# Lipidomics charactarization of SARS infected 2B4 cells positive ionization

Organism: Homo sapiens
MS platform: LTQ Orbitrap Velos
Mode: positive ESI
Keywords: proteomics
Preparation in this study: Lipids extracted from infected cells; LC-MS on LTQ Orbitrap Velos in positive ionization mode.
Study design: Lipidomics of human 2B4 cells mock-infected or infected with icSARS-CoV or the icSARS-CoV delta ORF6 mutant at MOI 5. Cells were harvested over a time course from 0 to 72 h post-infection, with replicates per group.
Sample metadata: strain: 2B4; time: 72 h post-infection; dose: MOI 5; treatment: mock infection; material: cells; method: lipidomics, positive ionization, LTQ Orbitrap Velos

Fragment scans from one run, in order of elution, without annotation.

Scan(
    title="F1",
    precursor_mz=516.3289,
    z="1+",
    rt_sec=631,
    peakList={138.018: 1849, 375.271: 1605, 415.202: 1477, 456.281: 526, 460.268: 1804, 470.266: 817, 481.252: 2292, 486.233: 1328, 498.249: 4077, 499.259: 10000}
)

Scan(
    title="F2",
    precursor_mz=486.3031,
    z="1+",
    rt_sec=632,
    peakList={237.132: 984, 250.141: 923, 352.238: 865, 413.321: 914, 440.255: 1141, 450.336: 1234, 451.233: 5449, 468.250: 7554, 469.236: 10000, 477.485: 867}
)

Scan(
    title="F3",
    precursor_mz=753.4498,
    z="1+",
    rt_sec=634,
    peakList={233.082: 2184, 279.246: 2625, 293.172: 1846, 339.204: 8789, 437.229: 643, 693.516: 8423, 707.591: 723, 718.318: 1447, 735.316: 2556, 736.472: 10000}
)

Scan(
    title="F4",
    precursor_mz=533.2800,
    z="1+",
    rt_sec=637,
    peakList={97.125: 229, 119.085: 10000, 120.088: 5171, 121.091: 516, 133.064: 1019, 134.067: 474, 244.104: 231, 273.041: 452, 343.255: 236, 419.221: 627}
)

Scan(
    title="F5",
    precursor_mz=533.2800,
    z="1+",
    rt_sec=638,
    peakList={119.018: 5044, 132.993: 3965, 235.072: 5493, 236.068: 6475, 307.051: 5303, 308.064: 6377, 398.171: 5752, 412.160: 10000, 413.146: 6108, 515.284: 3281}
)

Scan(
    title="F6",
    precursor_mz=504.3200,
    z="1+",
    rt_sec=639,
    peakList={415.195: 1801, 416.096: 471, 417.249: 406, 419.289: 892, 430.260: 486, 448.301: 383, 459.310: 721, 469.238: 3242, 486.263: 1876, 487.268: 10000}
)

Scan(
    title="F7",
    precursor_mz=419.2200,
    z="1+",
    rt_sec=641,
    peakList={119.049: 8960, 120.035: 10000, 121.025: 3716, 280.119: 714, 283.109: 1460, 297.112: 1643, 298.105: 2649, 299.215: 1464, 363.169: 1652, 401.202: 3618}
)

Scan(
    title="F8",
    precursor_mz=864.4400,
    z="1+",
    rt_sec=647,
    peakList={604.757: 1211, 653.678: 7637, 679.526: 10000, 763.611: 1958, 788.887: 1259, 804.556: 1196, 820.430: 1161, 829.387: 2969, 846.431: 3621, 847.634: 5952}
)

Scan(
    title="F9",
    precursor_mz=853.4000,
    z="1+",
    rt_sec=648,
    peakList={423.199: 323, 437.189: 6772, 438.187: 10000, 439.179: 7661, 653.617: 585, 654.674: 1030, 668.553: 337, 835.518: 737, 836.439: 566, 853.411: 292}
)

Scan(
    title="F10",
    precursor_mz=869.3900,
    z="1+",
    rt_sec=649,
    peakList={437.196: 7046, 438.256: 10000, 439.184: 8242, 453.271: 1598, 454.153: 1643, 455.286: 1903, 834.455: 946, 851.505: 3684, 852.573: 2588, 860.052: 630}
)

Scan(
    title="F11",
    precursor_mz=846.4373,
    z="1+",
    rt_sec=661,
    peakList={397.341: 1960, 415.156: 7607, 432.239: 10000, 564.241: 1462, 661.719: 2598, 771.367: 1385, 811.582: 1208, 817.875: 1117, 828.595: 2827, 829.610: 1207}
)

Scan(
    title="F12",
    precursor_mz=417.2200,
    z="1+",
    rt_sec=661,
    peakList={119.085: 10000, 120.088: 6196, 121.092: 1658}
)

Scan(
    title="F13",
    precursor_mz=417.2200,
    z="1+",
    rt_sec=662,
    peakList={119.060: 10000, 120.040: 6963, 121.041: 1968, 126.982: 650, 133.018: 520, 278.113: 536, 279.086: 775, 296.108: 1812, 297.100: 2605, 399.220: 498}
)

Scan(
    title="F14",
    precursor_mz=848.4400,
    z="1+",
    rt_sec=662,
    peakList={221.924: 3093, 415.268: 1564, 416.232: 3748, 433.414: 1763, 649.493: 6030, 663.748: 3040, 747.504: 10000, 829.789: 1272, 830.567: 2966, 831.574: 3555}
)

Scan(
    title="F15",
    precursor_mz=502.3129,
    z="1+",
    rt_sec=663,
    peakList={361.281: 1913, 372.180: 1194, 373.102: 2368, 415.212: 3589, 428.272: 1411, 429.224: 4214, 467.286: 1744, 484.298: 3201, 485.306: 10000, 502.308: 2380}
)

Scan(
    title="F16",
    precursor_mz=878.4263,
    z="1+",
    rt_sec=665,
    peakList={577.696: 5249, 741.404: 3847, 745.527: 2929, 766.367: 3023, 803.617: 3057, 819.602: 3303, 843.324: 8269, 860.345: 10000, 861.410: 7258, 869.045: 3120}
)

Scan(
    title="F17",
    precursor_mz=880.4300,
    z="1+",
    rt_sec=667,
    peakList={695.581: 1711, 789.409: 1042, 791.662: 1046, 793.574: 8740, 836.588: 1049, 844.615: 1477, 845.570: 5293, 862.503: 10000, 863.507: 3533, 880.427: 3247}
)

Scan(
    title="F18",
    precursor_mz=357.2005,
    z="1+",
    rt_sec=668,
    peakList={126.048: 1203, 184.071: 8247, 195.056: 8652, 213.084: 10000, 223.041: 1936, 238.085: 1429, 266.089: 7876, 269.102: 1447, 321.187: 1294, 339.195: 6899}
)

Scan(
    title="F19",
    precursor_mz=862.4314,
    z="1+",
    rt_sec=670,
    peakList={651.590: 3201, 655.682: 2094, 677.631: 10000, 761.459: 2025, 775.709: 3501, 809.390: 1859, 819.606: 2194, 827.450: 6602, 844.516: 4570, 845.378: 2693}
)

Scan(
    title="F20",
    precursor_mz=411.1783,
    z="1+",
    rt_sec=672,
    peakList={105.126: 300, 111.033: 1077, 133.025: 10000, 215.040: 479, 243.058: 2961, 261.082: 3677, 277.085: 988, 365.172: 328, 392.320: 303, 393.238: 1808}
)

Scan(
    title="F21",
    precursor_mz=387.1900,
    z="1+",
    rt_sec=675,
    peakList={101.059: 206, 119.085: 265, 175.015: 1484, 231.077: 774, 275.067: 1164, 331.129: 10000}
)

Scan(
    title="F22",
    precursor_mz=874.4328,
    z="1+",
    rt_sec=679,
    peakList={559.353: 3369, 569.370: 3059, 614.698: 2686, 689.610: 7026, 740.431: 3054, 741.401: 10000, 787.577: 2510, 839.517: 3132, 856.633: 4629, 857.403: 4812}
)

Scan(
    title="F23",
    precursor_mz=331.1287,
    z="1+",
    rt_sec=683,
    peakList={174.975: 5361, 226.986: 775, 231.054: 3342, 249.122: 770, 275.050: 10000, 285.177: 909, 293.217: 895, 295.159: 775, 312.243: 829, 313.170: 5801}
)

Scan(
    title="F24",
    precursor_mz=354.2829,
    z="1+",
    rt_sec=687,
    peakList={103.056: 10000, 175.064: 8145, 337.183: 4819}
)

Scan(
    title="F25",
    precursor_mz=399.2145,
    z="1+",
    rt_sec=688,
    peakList={119.057: 10000, 128.988: 720, 133.023: 615, 261.089: 1996, 263.077: 1251, 279.095: 3237, 299.134: 676, 329.135: 286, 363.218: 326, 381.234: 2236}
)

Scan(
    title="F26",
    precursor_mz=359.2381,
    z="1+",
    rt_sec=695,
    peakList={271.138: 878, 285.071: 847, 299.205: 1082, 303.092: 2085, 313.177: 942, 321.295: 1242, 323.116: 1028, 331.233: 801, 341.158: 10000, 342.135: 1046}
)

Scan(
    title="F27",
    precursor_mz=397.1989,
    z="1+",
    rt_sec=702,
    peakList={119.045: 10000, 133.002: 2559, 229.064: 522, 247.084: 1898, 263.104: 1758, 277.071: 521, 323.138: 435, 351.238: 328, 361.205: 304, 379.212: 1903}
)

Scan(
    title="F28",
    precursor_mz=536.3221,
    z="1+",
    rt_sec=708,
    peakList={115.075: 10000, 149.044: 3178, 167.055: 1150, 184.073: 2379, 264.268: 697, 281.050: 3843, 299.060: 6240, 344.975: 1854, 460.949: 1025, 520.915: 8295}
)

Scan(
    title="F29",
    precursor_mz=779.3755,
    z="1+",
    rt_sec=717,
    peakList={209.046: 2096, 327.206: 1167, 365.240: 403, 493.237: 726, 594.336: 864, 611.305: 10000, 719.506: 679, 761.261: 1710, 762.366: 879, 779.372: 1222}
)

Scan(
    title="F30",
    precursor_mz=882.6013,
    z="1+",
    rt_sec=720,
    peakList={622.578: 6030, 697.658: 2668, 728.566: 2925, 795.506: 10000, 822.680: 2629, 835.859: 3000, 839.548: 2379, 847.516: 8701, 864.428: 9907, 865.401: 6987}
)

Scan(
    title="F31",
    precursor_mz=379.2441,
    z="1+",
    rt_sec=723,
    peakList={259.147: 1519, 261.138: 244, 279.149: 10000, 323.163: 497, 347.266: 240, 349.245: 659, 351.342: 211, 361.233: 2886, 379.249: 458}
)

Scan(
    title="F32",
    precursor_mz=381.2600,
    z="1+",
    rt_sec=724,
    peakList={185.081: 4858, 279.130: 1763, 280.171: 3730, 281.127: 1240, 325.188: 1670, 335.196: 2047, 345.303: 1625, 349.231: 1331, 363.230: 10000, 364.201: 1582}
)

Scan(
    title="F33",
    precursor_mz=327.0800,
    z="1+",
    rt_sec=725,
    peakList={221.072: 1328, 250.911: 1711, 253.139: 5742, 257.058: 1941, 271.086: 3689, 281.093: 7822, 283.183: 1868, 291.177: 5137, 308.173: 1133, 309.156: 10000}
)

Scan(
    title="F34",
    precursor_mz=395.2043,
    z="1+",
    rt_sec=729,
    peakList={133.003: 322, 155.076: 2021, 199.039: 319, 225.079: 10000, 245.085: 421, 255.085: 369, 261.086: 410, 321.191: 628, 349.221: 343, 377.192: 1174}
)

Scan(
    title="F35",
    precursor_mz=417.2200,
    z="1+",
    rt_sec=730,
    peakList={119.043: 10000, 120.035: 6885, 121.035: 1945, 126.969: 697, 279.067: 897, 288.261: 737, 296.080: 1804, 297.074: 2690, 399.213: 3257, 400.219: 1138}
)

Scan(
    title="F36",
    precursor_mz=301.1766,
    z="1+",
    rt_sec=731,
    peakList={217.103: 540, 241.112: 529, 245.084: 1875, 255.182: 4241, 259.203: 498, 265.151: 770, 273.161: 10000, 282.237: 844, 283.159: 9204, 284.096: 548}
)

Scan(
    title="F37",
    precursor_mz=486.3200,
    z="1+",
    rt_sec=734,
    peakList={339.263: 957, 396.380: 1057, 397.224: 4385, 412.207: 1102, 430.919: 1677, 440.268: 1534, 450.305: 1266, 451.270: 1401, 468.218: 4189, 469.229: 10000}
)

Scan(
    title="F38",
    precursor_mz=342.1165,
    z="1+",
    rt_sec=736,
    peakList={97.025: 2856, 98.026: 4739, 116.000: 3452, 132.986: 10000, 151.033: 5425, 248.062: 2725, 265.103: 2183, 266.072: 3323, 323.188: 4451, 324.146: 5332}
)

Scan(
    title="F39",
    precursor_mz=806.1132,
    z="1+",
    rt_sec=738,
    peakList={184.072: 2318, 185.059: 1461, 197.070: 832, 233.026: 3518, 568.132: 2646, 632.093: 4563, 681.067: 646, 708.121: 617, 725.125: 2010, 789.087: 10000}
)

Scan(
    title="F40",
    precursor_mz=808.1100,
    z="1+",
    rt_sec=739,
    peakList={184.072: 10000, 185.058: 655, 185.076: 710, 197.069: 491, 233.025: 1227, 568.130: 659, 632.091: 637, 634.093: 2063, 727.131: 786, 791.088: 5435}
)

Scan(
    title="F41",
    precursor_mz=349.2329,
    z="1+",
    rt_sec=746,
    peakList={221.160: 231, 249.179: 6304, 261.146: 268, 279.190: 10000, 319.263: 546, 321.272: 632, 331.244: 1649}
)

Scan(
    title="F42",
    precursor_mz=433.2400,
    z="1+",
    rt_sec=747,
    peakList={98.984: 2627, 119.085: 6958, 135.079: 684, 165.065: 569, 191.106: 10000, 192.109: 9141, 210.948: 526, 253.133: 784, 265.179: 1028, 266.182: 1776}
)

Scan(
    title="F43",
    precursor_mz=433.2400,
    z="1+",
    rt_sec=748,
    peakList={191.053: 633, 266.146: 741, 320.904: 1014, 322.924: 767, 377.161: 595, 387.195: 665, 397.200: 713, 398.229: 7466, 415.202: 2837, 416.223: 10000}
)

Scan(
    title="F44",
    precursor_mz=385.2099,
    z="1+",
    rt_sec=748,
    peakList={221.150: 245, 249.145: 2314, 261.145: 206, 279.155: 1201, 285.121: 2339, 297.166: 229, 331.223: 516, 349.233: 10000, 385.209: 2856}
)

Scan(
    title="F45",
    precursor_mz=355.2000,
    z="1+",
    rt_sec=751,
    peakList={179.067: 383, 215.043: 808, 221.150: 4282, 249.145: 4707, 267.155: 257, 285.008: 425, 285.122: 668, 291.228: 419, 319.222: 10000, 355.199: 1831}
)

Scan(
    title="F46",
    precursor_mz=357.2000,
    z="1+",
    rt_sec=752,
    peakList={179.067: 809, 217.040: 939, 221.150: 7954, 249.145: 6567, 287.118: 629, 291.228: 750, 319.222: 10000, 320.226: 997, 321.229: 572, 357.196: 1185}
)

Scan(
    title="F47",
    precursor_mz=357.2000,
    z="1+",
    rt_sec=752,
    peakList={249.123: 248, 287.098: 1172, 319.220: 10000, 320.206: 1234, 321.207: 717, 339.176: 340}
)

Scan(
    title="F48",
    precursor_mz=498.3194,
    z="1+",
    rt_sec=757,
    peakList={102.093: 817, 272.064: 832, 313.233: 1870, 421.154: 2346, 422.146: 4087, 441.217: 1605, 442.227: 807, 452.201: 781, 480.270: 10000, 481.271: 2194}
)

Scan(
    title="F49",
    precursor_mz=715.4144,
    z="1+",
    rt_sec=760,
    peakList={221.077: 1818, 249.097: 955, 319.180: 10000, 655.406: 344, 656.493: 541, 669.362: 395, 680.404: 1903, 685.212: 465, 697.326: 2020, 698.345: 6445}
)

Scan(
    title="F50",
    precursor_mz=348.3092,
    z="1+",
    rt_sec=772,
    peakList={122.022: 318, 166.125: 972, 256.259: 2710, 260.248: 280, 292.128: 964, 300.273: 1676, 306.189: 393, 330.263: 2024, 331.317: 529, 348.312: 10000}
)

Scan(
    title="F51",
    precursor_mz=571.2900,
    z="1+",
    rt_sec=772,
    peakList={135.010: 5322, 136.015: 3193, 285.122: 6206, 286.115: 8584, 287.110: 5576, 325.149: 4761, 326.159: 9395, 327.169: 10000, 328.173: 4321, 329.181: 3230}
)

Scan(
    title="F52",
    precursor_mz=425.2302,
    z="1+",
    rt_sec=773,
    peakList={119.031: 10000, 133.003: 1278, 141.019: 689, 161.046: 1219, 187.053: 861, 215.039: 2336, 233.043: 697, 275.102: 2040, 291.110: 2197, 407.216: 541}
)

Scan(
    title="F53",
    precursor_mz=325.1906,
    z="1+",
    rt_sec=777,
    peakList={135.040: 7119, 173.045: 1003, 191.073: 255, 269.104: 10000, 281.132: 308, 283.148: 290, 289.270: 249, 293.162: 290, 297.159: 313, 307.181: 2673}
)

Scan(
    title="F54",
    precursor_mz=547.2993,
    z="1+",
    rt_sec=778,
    peakList={207.958: 2651, 233.138: 5308, 273.153: 3037, 427.198: 2449, 442.280: 3484, 460.288: 3875, 517.269: 5146, 529.264: 10000, 530.229: 6597, 538.484: 2166}
)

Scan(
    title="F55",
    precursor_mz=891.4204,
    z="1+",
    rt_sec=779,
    peakList={706.567: 4304, 755.641: 1988, 806.758: 1935, 831.521: 2793, 845.553: 3657, 847.541: 2639, 855.525: 1808, 856.449: 3913, 873.508: 10000, 874.520: 3859}
)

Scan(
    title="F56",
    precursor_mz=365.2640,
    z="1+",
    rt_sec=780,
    peakList={249.092: 1919, 291.211: 241, 295.166: 570, 309.131: 443, 319.198: 10000, 320.031: 210, 333.217: 485, 347.218: 1362}
)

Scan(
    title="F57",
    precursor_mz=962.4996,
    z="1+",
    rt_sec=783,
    peakList={209.080: 311, 493.224: 7651, 737.370: 201, 777.395: 10000, 778.122: 294, 927.520: 346, 944.642: 1157, 945.594: 3193}
)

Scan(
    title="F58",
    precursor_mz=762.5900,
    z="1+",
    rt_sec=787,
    peakList={184.002: 10000, 184.982: 2546, 185.993: 1077, 577.546: 9531, 621.510: 563, 719.539: 435, 727.359: 316, 744.418: 620, 745.457: 2428}
)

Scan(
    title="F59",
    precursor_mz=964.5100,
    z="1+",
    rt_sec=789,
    peakList={209.114: 716, 493.247: 3259, 494.259: 5830, 495.319: 3123, 778.411: 4236, 779.416: 10000, 887.466: 377, 929.444: 959, 946.628: 1710, 947.604: 4563}
)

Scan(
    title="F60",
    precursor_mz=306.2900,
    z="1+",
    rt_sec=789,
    peakList={96.942: 601, 183.193: 555, 187.022: 593, 257.264: 1070, 258.270: 1353, 297.705: 528, 306.289: 10000}
)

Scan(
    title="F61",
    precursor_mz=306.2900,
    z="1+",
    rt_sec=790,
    peakList={74.098: 285, 118.048: 265, 122.031: 1657, 123.036: 629, 256.253: 795, 257.251: 10000, 258.252: 638, 261.228: 240, 269.267: 245, 287.262: 3855}
)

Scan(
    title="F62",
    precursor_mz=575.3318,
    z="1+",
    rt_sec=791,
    peakList={299.128: 10000, 333.221: 1406, 390.363: 1157, 515.347: 1716, 519.216: 1142, 529.311: 1345, 540.294: 1318, 545.290: 3342, 557.358: 5498, 558.373: 4548}
)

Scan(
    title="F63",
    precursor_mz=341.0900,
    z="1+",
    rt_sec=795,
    peakList={173.069: 2700, 209.071: 2542, 281.118: 3889, 283.119: 1301, 284.122: 4260, 285.109: 8423, 295.167: 1188, 296.166: 1655, 322.205: 2263, 323.183: 10000}
)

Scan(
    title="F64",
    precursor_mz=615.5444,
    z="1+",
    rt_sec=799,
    peakList={158.963: 104, 256.262: 302, 286.273: 355, 304.283: 163, 329.283: 275, 330.279: 1190, 356.296: 105, 433.341: 127, 479.238: 355, 615.546: 10000}
)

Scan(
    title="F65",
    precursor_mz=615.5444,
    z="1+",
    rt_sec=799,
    peakList={286.247: 1693, 304.293: 1609, 312.239: 4812, 356.263: 1171, 433.362: 2529, 479.254: 10000, 480.277: 1415, 585.484: 1277, 597.375: 2458, 598.337: 5982}
)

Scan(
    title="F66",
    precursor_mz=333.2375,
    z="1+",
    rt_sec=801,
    peakList={127.045: 1326, 233.131: 7773, 263.152: 4492, 277.135: 1525, 287.173: 1542, 291.202: 910, 303.215: 1993, 305.169: 1230, 314.301: 1744, 315.212: 10000}
)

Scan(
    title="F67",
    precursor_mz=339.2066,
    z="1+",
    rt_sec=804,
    peakList={239.117: 1412, 253.105: 282, 265.193: 504, 269.114: 510, 277.165: 808, 279.148: 476, 283.146: 10000, 295.157: 1996, 303.219: 592, 321.206: 1790}
)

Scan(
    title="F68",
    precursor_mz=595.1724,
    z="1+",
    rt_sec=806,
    peakList={213.033: 140, 409.183: 397, 535.219: 159, 539.292: 158, 549.291: 148, 559.257: 131, 565.259: 282, 577.332: 1189, 578.271: 412, 595.173: 10000}
)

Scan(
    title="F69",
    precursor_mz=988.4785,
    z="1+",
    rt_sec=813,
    peakList={493.277: 4546, 519.229: 3679, 569.349: 447, 737.379: 823, 803.412: 3591, 911.579: 367, 927.686: 670, 928.679: 8271, 953.569: 279, 971.587: 10000}
)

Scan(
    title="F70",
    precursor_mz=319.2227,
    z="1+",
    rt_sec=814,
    peakList={221.146: 1769, 249.134: 10000, 263.129: 740, 273.178: 548, 291.209: 955, 301.178: 1890}
)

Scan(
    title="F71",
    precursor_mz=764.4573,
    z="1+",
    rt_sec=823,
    peakList={156.974: 2393, 184.010: 512, 271.024: 5117, 385.089: 1278, 499.077: 596, 623.528: 1444, 687.369: 413, 704.495: 1520, 729.393: 10000, 747.496: 3582}
)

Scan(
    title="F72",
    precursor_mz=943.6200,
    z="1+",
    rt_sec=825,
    peakList={882.744: 1037, 883.623: 10000, 926.600: 9185}
)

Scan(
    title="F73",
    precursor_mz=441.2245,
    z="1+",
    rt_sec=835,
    peakList={119.052: 10000, 132.996: 732, 145.025: 869, 243.068: 1846, 321.115: 5283, 367.180: 1046, 381.228: 757, 397.147: 933, 423.269: 2128, 424.276: 801}
)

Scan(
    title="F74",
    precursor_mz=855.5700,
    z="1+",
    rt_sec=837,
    peakList={291.194: 253, 793.746: 545, 794.635: 4470, 795.577: 7915, 796.434: 292, 837.613: 10000, 838.563: 7534, 839.369: 298}
)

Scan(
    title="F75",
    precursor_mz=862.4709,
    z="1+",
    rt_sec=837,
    peakList={138.163: 5005, 155.137: 5272, 170.899: 5139, 184.071: 10000, 229.234: 4712, 255.891: 4793, 261.197: 4825, 297.331: 4636, 362.132: 5024, 436.087: 4825}
)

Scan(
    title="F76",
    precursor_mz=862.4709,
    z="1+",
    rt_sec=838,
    peakList={677.616: 813, 775.657: 382, 827.457: 10000, 844.512: 947, 845.495: 562}
)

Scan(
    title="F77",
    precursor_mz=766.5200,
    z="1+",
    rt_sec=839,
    peakList={184.018: 202, 625.588: 1683, 705.544: 629, 706.538: 7231, 707.565: 204, 748.744: 516, 749.533: 10000, 750.254: 461}
)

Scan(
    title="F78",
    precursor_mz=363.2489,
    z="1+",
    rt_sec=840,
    peakList={233.126: 436, 263.137: 356, 293.141: 2358, 303.211: 10000, 307.081: 326, 331.202: 1454, 345.208: 648}
)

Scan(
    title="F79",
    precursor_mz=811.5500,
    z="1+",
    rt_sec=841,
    peakList={184.005: 308, 291.181: 246, 749.561: 239, 750.609: 868, 751.546: 6040, 793.598: 6055, 794.535: 10000, 795.285: 453}
)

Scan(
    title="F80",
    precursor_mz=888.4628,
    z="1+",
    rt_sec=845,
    peakList={419.213: 975, 493.255: 10000, 569.320: 764, 703.390: 4531, 737.332: 3022, 777.420: 7612, 870.609: 325, 871.465: 1147}
)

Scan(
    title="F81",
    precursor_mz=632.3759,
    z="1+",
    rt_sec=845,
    peakList={219.053: 975, 259.126: 3555, 393.153: 1225, 503.214: 1859, 541.302: 10000, 559.295: 5757, 572.432: 1108, 597.379: 4290, 614.601: 797, 615.421: 6689}
)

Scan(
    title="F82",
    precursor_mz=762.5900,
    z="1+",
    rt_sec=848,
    peakList={184.005: 10000, 185.007: 2852, 186.003: 958, 378.272: 548, 385.244: 216, 577.549: 2433, 744.426: 445, 745.556: 713}
)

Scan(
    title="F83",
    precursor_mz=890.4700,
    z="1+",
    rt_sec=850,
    peakList={493.258: 3618, 494.293: 9229, 495.270: 5723, 705.428: 5771, 739.456: 3521, 778.396: 2795, 779.467: 10000, 855.383: 3000, 872.604: 2402, 873.530: 2859}
)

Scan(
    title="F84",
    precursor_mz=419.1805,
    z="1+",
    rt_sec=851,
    peakList={135.037: 6704, 288.344: 1460, 317.257: 1472, 345.199: 3503, 348.229: 1556, 349.241: 4324, 363.177: 5698, 383.199: 5850, 401.254: 10000, 402.228: 1326}
)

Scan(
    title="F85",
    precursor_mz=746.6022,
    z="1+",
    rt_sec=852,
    peakList={184.001: 10000, 184.876: 335, 604.590: 228, 605.567: 3149, 703.483: 1031, 728.368: 282, 729.476: 908}
)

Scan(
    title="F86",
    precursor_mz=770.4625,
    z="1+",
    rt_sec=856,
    peakList={184.072: 1720, 185.076: 64, 770.462: 10000}
)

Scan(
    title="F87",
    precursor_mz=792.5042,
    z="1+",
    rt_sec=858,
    peakList={183.994: 1122, 605.588: 272, 606.593: 449, 607.558: 2212, 651.552: 5386, 705.477: 375, 733.523: 276, 748.856: 334, 749.516: 10000, 750.173: 374}
)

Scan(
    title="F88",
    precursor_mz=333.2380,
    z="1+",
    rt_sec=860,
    peakList={233.209: 1130, 249.075: 494, 263.147: 10000, 270.286: 431, 277.139: 975, 287.229: 668, 303.216: 1261, 305.182: 551, 314.260: 1251, 315.220: 4963}
)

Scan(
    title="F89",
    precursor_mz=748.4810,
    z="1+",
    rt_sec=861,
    peakList={184.021: 1179, 184.989: 243, 364.241: 2791, 385.263: 1103, 661.507: 225, 705.491: 10000, 706.124: 315, 730.472: 672}
)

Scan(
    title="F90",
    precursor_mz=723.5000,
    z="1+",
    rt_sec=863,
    peakList={662.572: 513, 663.513: 3569, 705.674: 1613, 706.508: 10000, 707.263: 421}
)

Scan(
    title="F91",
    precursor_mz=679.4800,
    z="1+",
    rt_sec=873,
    peakList={291.220: 226, 618.487: 333, 619.468: 1024, 661.595: 7007, 662.459: 10000, 663.093: 456}
)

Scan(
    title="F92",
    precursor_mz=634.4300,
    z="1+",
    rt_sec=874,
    peakList={573.483: 687, 574.446: 2556, 616.529: 1189, 617.425: 10000, 618.163: 413}
)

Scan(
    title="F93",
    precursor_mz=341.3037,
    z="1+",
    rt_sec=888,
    peakList={95.078: 1917, 97.088: 2252, 109.071: 1727, 267.257: 3828, 270.126: 1689, 271.121: 8408, 285.209: 9761, 303.209: 4128, 323.216: 9976, 341.306: 10000}
)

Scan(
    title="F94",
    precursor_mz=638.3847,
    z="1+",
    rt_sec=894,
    peakList={577.406: 305, 578.423: 522, 602.407: 396, 619.602: 555, 620.468: 10000, 621.441: 3872}
)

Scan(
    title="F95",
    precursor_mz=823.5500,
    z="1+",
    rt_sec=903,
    peakList={235.054: 641, 279.094: 247, 291.182: 803, 335.220: 364, 763.535: 10000, 805.623: 235, 806.539: 5195, 807.527: 1378}
)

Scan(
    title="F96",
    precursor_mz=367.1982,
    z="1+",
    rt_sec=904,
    peakList={233.150: 681, 261.145: 3901, 269.126: 1152, 279.155: 216, 297.121: 10000, 303.228: 762, 315.132: 607, 331.223: 6880, 339.204: 701, 367.199: 8174}
)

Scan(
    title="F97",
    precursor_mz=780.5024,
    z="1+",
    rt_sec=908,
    peakList={235.068: 1294, 279.094: 613, 291.206: 1606, 335.251: 794, 637.362: 417, 719.557: 740, 720.550: 6387, 762.650: 905, 763.537: 10000, 764.159: 438}
)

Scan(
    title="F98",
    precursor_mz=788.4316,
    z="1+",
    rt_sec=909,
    peakList={184.031: 4016, 185.013: 272, 393.228: 408, 419.239: 923, 603.569: 1538, 619.361: 358, 659.381: 266, 677.404: 3616, 753.419: 10000, 754.085: 365}
)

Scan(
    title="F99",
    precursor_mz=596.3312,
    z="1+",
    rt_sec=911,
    peakList={184.073: 10000, 297.276: 635, 515.744: 623, 560.443: 539}
)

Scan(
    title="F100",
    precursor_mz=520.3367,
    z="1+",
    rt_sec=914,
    peakList={184.041: 10000, 502.374: 9790, 503.172: 528}
)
